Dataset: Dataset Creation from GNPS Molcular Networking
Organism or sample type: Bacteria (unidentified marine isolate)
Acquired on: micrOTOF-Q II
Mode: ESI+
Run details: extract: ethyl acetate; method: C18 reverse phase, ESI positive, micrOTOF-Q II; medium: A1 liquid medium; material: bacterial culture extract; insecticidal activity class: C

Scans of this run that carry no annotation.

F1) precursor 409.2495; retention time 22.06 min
mz_values <- c(101.068, 105.064, 113.117, 117.019, 148.050, 155.072, 193.122, 251.050, 268.253, 293.115, 303.114, 306.225, 313.184, 313.294, 337.250, 349.231, 356.251, 359.142, 361.213, 365.195, 370.164, 389.255, 390.270, 391.210, 391.283, 403.362, 407.279, 409.251)
intensity_values <- c(7, 11, 6, 7, 6, 7, 9, 6, 6, 6, 6, 5, 6, 6, 6, 6, 6, 5, 6, 6, 5, 8, 7, 6, 9, 5, 14, 100)

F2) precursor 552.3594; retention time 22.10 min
mz_values <- c(105.034, 269.214, 281.204, 287.220, 299.258, 309.109, 317.221, 319.230, 341.202, 343.113, 367.234, 387.190, 405.243, 471.311, 472.340, 512.417, 515.932, 522.351, 522.520, 523.354, 524.384, 527.269, 533.190, 534.267, 536.264, 549.321, 550.303, 550.609)
intensity_values <- c(6, 4, 6, 4, 3, 4, 4, 6, 4, 3, 4, 3, 4, 4, 5, 4, 4, 100, 8, 30, 5, 4, 4, 6, 4, 4, 11, 7)

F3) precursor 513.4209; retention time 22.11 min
mz_values <- c(91.053, 98.075, 105.037, 107.966, 125.094, 262.960, 266.098, 269.243, 273.142, 291.179, 301.194, 338.070, 341.304, 342.320, 356.280, 357.285, 365.730, 375.968, 397.193, 455.350, 465.332, 479.210, 483.343, 484.334, 497.371, 510.383, 511.346, 513.417)
intensity_values <- c(3, 3, 3, 3, 2, 3, 2, 2, 7, 2, 2, 3, 18, 4, 17, 5, 3, 2, 2, 5, 6, 3, 10, 4, 4, 3, 15, 100)

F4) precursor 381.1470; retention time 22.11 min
mz_values <- c(93.064, 96.043, 119.079, 133.965, 246.126, 258.122, 267.203, 272.120, 273.147, 286.115, 287.196, 288.125, 302.147, 306.068, 308.285, 321.241, 322.308, 324.332, 336.281, 341.215, 341.354, 347.257, 348.191, 361.086, 363.166, 363.296, 365.196, 379.222)
intensity_values <- c(33, 34, 33, 33, 33, 44, 35, 30, 84, 43, 51, 41, 30, 37, 31, 34, 41, 78, 33, 37, 36, 60, 32, 30, 41, 30, 31, 100)

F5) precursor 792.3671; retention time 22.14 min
mz_values <- c(272.214, 287.078, 319.162, 327.137, 328.187, 339.335, 345.154, 346.167, 367.248, 368.354, 390.173, 403.289, 410.220, 413.188, 419.263, 431.191, 479.043, 498.344, 499.233, 500.195, 517.261, 549.269, 585.245, 605.543, 606.550, 660.184, 677.390, 792.374)
intensity_values <- c(18, 18, 23, 23, 29, 17, 47, 17, 24, 17, 22, 22, 25, 29, 21, 51, 18, 18, 22, 23, 20, 17, 35, 100, 50, 17, 18, 44)

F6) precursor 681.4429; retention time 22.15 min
mz_values <- c(123.115, 253.207, 293.207, 300.091, 305.124, 324.320, 337.211, 369.173, 381.173, 382.175, 383.199, 410.238, 439.198, 495.435, 496.451, 523.345, 538.498, 540.368, 545.411, 565.502, 605.378, 640.374, 653.467, 663.329, 678.429, 679.368, 679.608, 681.438)
intensity_values <- c(3, 4, 3, 4, 4, 4, 4, 3, 15, 4, 4, 7, 9, 55, 4, 4, 8, 5, 4, 7, 8, 3, 3, 3, 4, 9, 6, 100)

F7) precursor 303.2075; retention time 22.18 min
mz_values <- c(91.049, 93.060, 100.071, 107.085, 113.069, 115.017, 115.096, 120.990, 129.090, 141.125, 142.159, 181.132, 199.068, 259.785, 260.099, 266.294, 269.208, 287.066, 287.793, 301.092)
intensity_values <- c(92, 35, 73, 100, 37, 73, 20, 18, 51, 25, 22, 49, 76, 25, 33, 16, 67, 67, 12, 53)

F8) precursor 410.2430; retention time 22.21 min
mz_values <- c(99.075, 126.027, 135.082, 145.062, 169.986, 257.080, 264.973, 276.118, 279.230, 281.089, 282.085, 288.170, 309.291, 321.240, 325.193, 329.061, 366.182, 376.174, 376.349, 377.180, 378.155, 390.216, 392.266, 393.319, 407.247, 408.211, 408.330, 410.245)
intensity_values <- c(2, 2, 3, 2, 2, 3, 2, 2, 2, 11, 4, 3, 3, 2, 5, 2, 2, 2, 2, 3, 3, 4, 2, 2, 2, 6, 3, 100)

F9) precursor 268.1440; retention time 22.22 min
mz_values <- c(61.997, 91.093, 97.061, 99.046, 105.062, 107.085, 109.091, 110.069, 112.971, 113.037, 113.103, 115.054, 116.045, 119.075, 120.092, 123.105, 140.053, 155.085, 166.994, 167.078, 168.056, 179.057, 185.073, 214.057, 254.128, 266.151, 268.143)
intensity_values <- c(1, 2, 6, 3, 7, 7, 5, 6, 3, 8, 2, 5, 6, 8, 6, 13, 36, 9, 2, 4, 5, 3, 9, 7, 4, 6, 100)

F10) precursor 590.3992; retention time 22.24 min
mz_values <- c(106.051, 112.066, 117.066, 282.228, 291.250, 300.207, 305.090, 309.206, 322.095, 326.164, 327.209, 365.197, 377.151, 381.129, 415.236, 417.250, 432.297, 455.339, 456.382, 458.212, 462.297, 471.185, 511.305, 555.300, 564.357, 574.319, 587.829, 588.362)
intensity_values <- c(71, 62, 53, 53, 54, 100, 59, 54, 87, 54, 60, 61, 72, 88, 63, 68, 67, 60, 54, 51, 60, 59, 66, 65, 85, 65, 50, 77)

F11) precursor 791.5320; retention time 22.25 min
mz_values <- c(279.201, 318.010, 321.254, 366.176, 367.141, 371.285, 377.224, 391.192, 408.313, 419.252, 429.252, 435.308, 447.245, 459.205, 477.240, 478.231, 479.248, 497.366, 517.248, 535.278, 536.299, 559.152, 605.544, 606.549, 711.403, 716.284, 775.369, 791.522)
intensity_values <- c(4, 4, 3, 3, 7, 4, 5, 7, 4, 4, 4, 4, 5, 4, 44, 26, 5, 4, 6, 6, 6, 4, 12, 4, 3, 4, 6, 100)

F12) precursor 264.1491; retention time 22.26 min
mz_values <- c(93.062, 103.045, 105.050, 115.054, 117.089, 119.066, 128.046, 131.079, 173.097, 249.104, 262.177, 264.148)
intensity_values <- c(6, 5, 7, 6, 8, 6, 7, 8, 7, 6, 8, 100)
